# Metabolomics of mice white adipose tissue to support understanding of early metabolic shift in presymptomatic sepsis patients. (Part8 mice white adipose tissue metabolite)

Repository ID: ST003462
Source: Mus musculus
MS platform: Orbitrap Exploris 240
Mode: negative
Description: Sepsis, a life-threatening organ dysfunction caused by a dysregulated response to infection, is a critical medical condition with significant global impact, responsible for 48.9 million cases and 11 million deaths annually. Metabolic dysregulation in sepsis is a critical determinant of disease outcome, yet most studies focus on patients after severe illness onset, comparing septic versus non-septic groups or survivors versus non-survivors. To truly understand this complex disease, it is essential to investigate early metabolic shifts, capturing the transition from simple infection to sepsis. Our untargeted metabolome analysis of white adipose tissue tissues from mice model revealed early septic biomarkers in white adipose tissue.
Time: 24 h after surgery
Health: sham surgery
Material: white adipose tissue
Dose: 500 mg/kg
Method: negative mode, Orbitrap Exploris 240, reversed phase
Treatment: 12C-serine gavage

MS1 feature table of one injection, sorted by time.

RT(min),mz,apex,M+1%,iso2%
1.69,123.902,1.4e5,-,-
1.69,484.789,3.0e4,-,-
1.69,151.897,3.0e4,-,-
1.69,255.861,2.7e4,-,-
1.70,123.878,1.0e5,-,-
1.70,309.856,4.6e4,-,-
1.70,267.887,2.6e4,-,-
1.71,265.890,7.3e4,-,-
1.71,119.907,3.6e4,-,-
1.71,216.870,3.4e4,-,-
1.74,195.907,3.2e4,-,-
1.74,611.718,3.1e4,-,-
1.74,181.907,2.7e4,-,-
1.75,453.786,6.7e4,-,-
1.77,102.934,7.5e4,-,-
1.77,136.902,4.3e4,-,-
1.77,455.787,4.2e4,-,-
1.79,133.907,1.1e5,-,-
1.79,656.715,8.9e4,34,17
1.79,169.907,7.4e4,-,-
1.79,145.881,6.7e4,-,-
1.79,500.785,4.0e4,-,-
1.79,218.868,2.8e4,-,-
1.79,342.825,2.7e4,-,-
1.80,338.859,7.7e4,-,-
1.80,556.720,2.7e4,-,-
1.81,335.862,3.3e4,-,-
1.81,416.797,3.1e4,-,-
1.82,326.830,8.1e4,12,-
1.82,322.044,3.6e4,-,-
1.82,334.864,2.8e4,-,-
1.84,124.991,4.3e4,-,-
1.84,193.877,3.9e4,-,-
1.84,482.790,3.6e4,39,-
1.85,178.880,4.3e4,-,-
1.85,297.827,3.8e4,-,-
1.85,328.828,3.4e4,-,-
1.85,159.887,3.1e4,-,-
1.85,599.718,3.0e4,-,-
1.85,554.720,2.8e4,-,-
